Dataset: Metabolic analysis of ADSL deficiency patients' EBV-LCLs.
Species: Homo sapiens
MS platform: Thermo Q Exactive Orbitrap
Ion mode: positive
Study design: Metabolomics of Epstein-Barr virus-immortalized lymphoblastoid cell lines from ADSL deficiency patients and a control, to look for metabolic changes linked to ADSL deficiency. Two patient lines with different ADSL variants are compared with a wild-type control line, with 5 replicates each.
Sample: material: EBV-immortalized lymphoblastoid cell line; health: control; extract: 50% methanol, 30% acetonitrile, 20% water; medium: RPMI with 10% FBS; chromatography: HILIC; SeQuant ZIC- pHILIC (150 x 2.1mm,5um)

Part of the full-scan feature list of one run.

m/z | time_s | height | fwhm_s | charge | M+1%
200.128 | 265 | 8.6e4 | 8 | - | -
251.124 | 266 | 2.6e5 | 29 | - | -
172.060 | 266 | 2.0e5 | 30 | - | -
129.066 | 266 | 1.8e5 | 18 | - | -
94.065 | 266 | 1.6e5 | 248 | - | -
288.225 | 266 | 1.2e5 | 10 | - | -
189.073 | 266 | 1.1e5 | 10 | - | -
126.091 | 266 | 1.1e5 | 10 | - | -
239.089 | 266 | 1.1e5 | 10 | - | -
220.182 | 266 | 9.7e4 | 27 | - | -
112.120 | 266 | 8.5e4 | 14 | - | -
186.222 | 266 | 8.4e4 | 20 | - | -
226.107 | 266 | 8.2e4 | 26 | - | -
242.138 | 268 | 8.5e4 | 19 | - | -
97.991 | 269 | 1.2e5 | 28 | - | -
512.415 | 269 | 1.2e5 | 11 | - | -
118.069 | 269 | 1.1e5 | 6 | - | -
98.071 | 269 | 9.5e4 | 10 | - | -
144.927 | 270 | 1.8e5 | 20 | - | -
177.055 | 270 | 1.2e5 | 15 | - | -
338.161 | 270 | 1.2e5 | 15 | - | -
611.184 | 270 | 9.3e4 | 13 | - | -
118.080 | 271 | 3.9e5 | 11 | - | -
184.064 | 271 | 2.4e5 | 16 | - | -
188.201 | 271 | 2.3e5 | 20 | - | -
334.222 | 271 | 1.4e5 | 11 | - | -
115.095 | 271 | 1.1e5 | 56 | - | -
74.060 | 271 | 9.2e4 | 10 | - | -
206.046 | 271 | 9.1e4 | 13 | - | -
188.958 | 271 | 9.0e4 | 16 | - | -
154.044 | 271 | 8.4e4 | 10 | - | -
211.108 | 271 | 8.1e4 | 30 | - | -
118.082 | 273 | 1.1e6 | 8 | - | -
118.121 | 273 | 3.8e5 | 11 | - | -
118.076 | 273 | 2.9e5 | 19 | - | -
118.050 | 273 | 2.5e5 | 14 | - | -
80.049 | 273 | 2.1e5 | 39 | - | -
338.143 | 273 | 1.3e5 | 19 | - | -
118.092 | 274 | 6.9e5 | 18 | - | -
118.079 | 274 | 6.6e5 | 6 | - | -
118.095 | 274 | 4.4e5 | 6 | - | -
118.070 | 274 | 2.4e5 | 13 | - | -
118.098 | 274 | 2.4e5 | 20 | - | -
288.192 | 274 | 1.6e5 | 11 | - | -
191.081 | 274 | 1.5e5 | 15 | - | -
139.087 | 274 | 9.0e4 | 14 | - | -
132.097 | 275 | 4.1e5 | 8 | - | -
132.118 | 275 | 2.1e5 | 8 | - | -
282.030 | 275 | 1.9e5 | 17 | - | -
235.165 | 275 | 1.7e5 | 9 | - | -
115.075 | 275 | 1.3e5 | 8 | - | -
439.382 | 275 | 1.1e5 | 46 | - | -
123.055 | 277 | 1.1e6 | 21 | - | -
81.045 | 277 | 7.7e5 | 16 | - | -
140.068 | 277 | 7.1e5 | 20 | - | -
119.083 | 277 | 6.3e5 | 19 | - | -
99.055 | 277 | 3.6e5 | 286 | - | -
120.102 | 277 | 2.4e5 | 20 | - | -
343.189 | 277 | 1.5e5 | 16 | - | -
418.316 | 277 | 1.2e5 | 19 | - | -
132.092 | 277 | 1.1e5 | 14 | - | -
132.097 | 278 | 4.0e5 | 16 | - | -
145.097 | 278 | 2.5e5 | 223 | - | -
98.984 | 278 | 2.4e5 | 9 | - | -
119.093 | 278 | 2.2e5 | 10 | - | -
229.141 | 278 | 9.8e4 | 13 | - | -
118.083 | 279 | 1.0e6 | 9 | - | -
139.050 | 279 | 5.2e5 | 8 | - | -
176.066 | 279 | 2.7e5 | 19 | - | -
176.139 | 279 | 1.9e5 | 15 | - | -
132.144 | 279 | 1.4e5 | 14 | - | -
118.090 | 280 | 8.8e5 | 15 | - | -
118.102 | 280 | 2.9e5 | 10 | - | -
786.598 | 280 | 1.2e5 | 27 | - | -
166.107 | 282 | 7.4e5 | 20 | - | -
118.073 | 282 | 6.4e5 | 17 | - | -
307.044 | 282 | 5.4e5 | 15 | - | -
216.058 | 282 | 4.5e5 | 20 | - | -
458.103 | 282 | 2.8e5 | 19 | - | -
460.100 | 282 | 2.4e5 | 24 | - | -
212.063 | 282 | 1.1e5 | 20 | - | -
98.984 | 283 | 2.9e5 | 9 | - | -
514.312 | 283 | 1.7e5 | 14 | - | -
174.132 | 283 | 1.4e5 | 10 | - | -
462.097 | 283 | 9.0e4 | 10 | - | -
132.108 | 284 | 4.1e5 | 15 | - | -
332.096 | 284 | 3.6e5 | 14 | - | -
132.098 | 284 | 2.9e5 | 8 | - | -
186.124 | 284 | 1.4e5 | 112 | - | -
132.143 | 284 | 1.2e5 | 11 | - | -
371.237 | 284 | 1.2e5 | 14 | - | -
132.083 | 284 | 9.1e4 | 11 | - | -
269.088 | 285 | 1.0e6 | 17 | 1 | 13
213.123 | 285 | 5.4e5 | 91 | - | -
315.158 | 285 | 2.7e5 | 116 | - | -
212.085 | 285 | 2.7e5 | 17 | - | -
205.082 | 285 | 2.6e5 | 30 | - | -
133.099 | 285 | 2.4e5 | 20 | - | -
150.056 | 285 | 2.0e5 | 9 | - | -
132.109 | 285 | 1.8e5 | 19 | - | -
256.175 | 285 | 1.2e5 | 52 | - | -
131.118 | 285 | 1.0e5 | 6 | - | -
132.066 | 285 | 1.0e5 | 44 | - | -
188.055 | 285 | 9.3e4 | 23 | - | -
181.122 | 285 | 9.2e4 | 54 | - | -
258.109 | 285 | 8.8e4 | 20 | - | -
162.984 | 285 | 8.6e4 | 10 | - | -
314.160 | 285 | 8.3e4 | 22 | - | -
182.118 | 285 | 8.2e4 | 49 | - | -
141.114 | 287 | 9.3e5 | 37 | - | -
132.110 | 288 | 1.1e5 | 11 | - | -
146.027 | 288 | 8.3e4 | 22 | - | -
248.149 | 289 | 4.7e5 | 23 | - | -
124.076 | 289 | 8.3e4 | 6 | - | -
268.154 | 289 | 8.2e4 | 44 | - | -
164.092 | 290 | 2.3e5 | 25 | - | -
102.055 | 290 | 2.3e5 | 22 | - | -
212.087 | 290 | 2.0e5 | 52 | - | -
128.107 | 290 | 1.2e5 | 14 | - | -
150.052 | 290 | 1.1e5 | 16 | - | -
761.587 | 290 | 1.0e5 | 24 | - | -
540.446 | 290 | 9.7e4 | 14 | - | -
221.138 | 292 | 1.1e5 | 34 | - | -
158.096 | 292 | 9.1e4 | 28 | - | -
157.061 | 293 | 1.2e5 | 30 | - | -
299.986 | 293 | 1.1e5 | 11 | - | -
194.022 | 294 | 1.5e5 | 18 | - | -
235.154 | 294 | 1.3e5 | 43 | - | -
151.062 | 295 | 8.5e5 | 19 | - | -
203.139 | 295 | 4.3e5 | 23 | - | -
98.984 | 295 | 2.8e5 | 14 | - | -
148.043 | 295 | 2.2e5 | 13 | - | -
280.165 | 295 | 1.6e5 | 81 | - | -
104.053 | 297 | 6.5e5 | 20 | - | -
234.015 | 297 | 2.2e5 | 19 | - | -
215.103 | 297 | 8.4e4 | 57 | - | -
88.076 | 298 | 1.2e6 | 16 | - | -
190.050 | 298 | 1.1e5 | 83 | - | -
208.119 | 298 | 8.4e4 | 62 | - | -
155.054 | 299 | 1.1e6 | 14 | - | -
288.225 | 299 | 1.3e5 | 91 | - | -
228.098 | 299 | 1.2e5 | 29 | - | -
430.071 | 299 | 9.8e4 | 40 | - | -
119.016 | 299 | 8.8e4 | 23 | - | -
331.249 | 301 | 9.8e4 | 14 | - | -
117.139 | 302 | 5.2e5 | 16 | - | -
140.054 | 302 | 1.5e5 | 27 | - | -
194.048 | 303 | 8.8e4 | 32 | - | -
103.087 | 303 | 8.2e4 | 20 | - | -
296.052 | 304 | 1.2e5 | 54 | - | -
336.311 | 304 | 1.1e5 | 58 | - | -
215.023 | 306 | 9.8e4 | 54 | - | -
223.129 | 307 | 3.3e5 | 18 | - | -
214.117 | 307 | 9.5e4 | 72 | - | -
209.154 | 307 | 8.2e4 | 11 | - | -
111.067 | 308 | 3.3e5 | 222 | - | -
240.096 | 308 | 1.5e5 | 28 | - | -
147.076 | 308 | 1.0e5 | 23 | - | -
117.091 | 308 | 9.4e4 | 81 | - | -
393.286 | 309 | 8.3e4 | 28 | - | -
98.984 | 311 | 2.8e5 | 27 | - | -
186.113 | 311 | 2.3e5 | 68 | - | -
218.114 | 311 | 1.3e5 | 27 | - | -
260.053 | 311 | 1.1e5 | 32 | - | -
231.143 | 311 | 1.0e5 | 63 | - | -
204.087 | 312 | 1.1e6 | 37 | 1 | 9
222.097 | 312 | 4.8e5 | 27 | - | -
122.081 | 312 | 3.8e5 | 220 | - | -
159.092 | 312 | 2.5e5 | 16 | - | -
194.102 | 312 | 1.2e5 | 22 | - | -
130.065 | 312 | 1.1e5 | 38 | - | -
309.204 | 312 | 1.1e5 | 44 | - | -
200.201 | 312 | 1.0e5 | 33 | - | -
186.076 | 313 | 4.0e5 | 48 | - | -
138.055 | 313 | 3.6e5 | 32 | - | -
144.927 | 313 | 1.9e5 | 75 | - | -
166.111 | 313 | 8.8e4 | 51 | - | -
145.134 | 313 | 8.6e4 | 75 | - | -
187.999 | 313 | 8.4e4 | 65 | - | -
455.167 | 315 | 1.8e5 | 20 | - | -
296.918 | 315 | 9.9e4 | 54 | - | -
188.071 | 316 | 1.0e6 | 19 | 1 | 18
234.918 | 316 | 3.2e5 | 64 | - | -
101.068 | 316 | 8.7e4 | 29 | - | -
199.105 | 317 | 2.2e5 | 13 | - | -
168.066 | 317 | 1.6e5 | 72 | - | -
144.066 | 317 | 1.5e5 | 38 | - | -
182.048 | 318 | 1.5e5 | 28 | - | -
229.155 | 320 | 2.5e5 | 27 | - | -
285.106 | 320 | 2.0e5 | 28 | - | -
133.134 | 321 | 1.1e6 | 18 | 1 | 8
358.050 | 321 | 1.1e5 | 66 | - | -
174.992 | 321 | 1.1e5 | 6 | - | -
139.073 | 321 | 9.2e4 | 24 | - | -
194.129 | 322 | 8.7e4 | 39 | - | -
170.118 | 323 | 2.8e5 | 32 | - | -
102.068 | 323 | 9.1e4 | 39 | - | -
188.128 | 323 | 8.6e4 | 89 | - | -
168.946 | 325 | 3.2e5 | 72 | - | -
164.067 | 326 | 1.1e5 | 63 | - | -
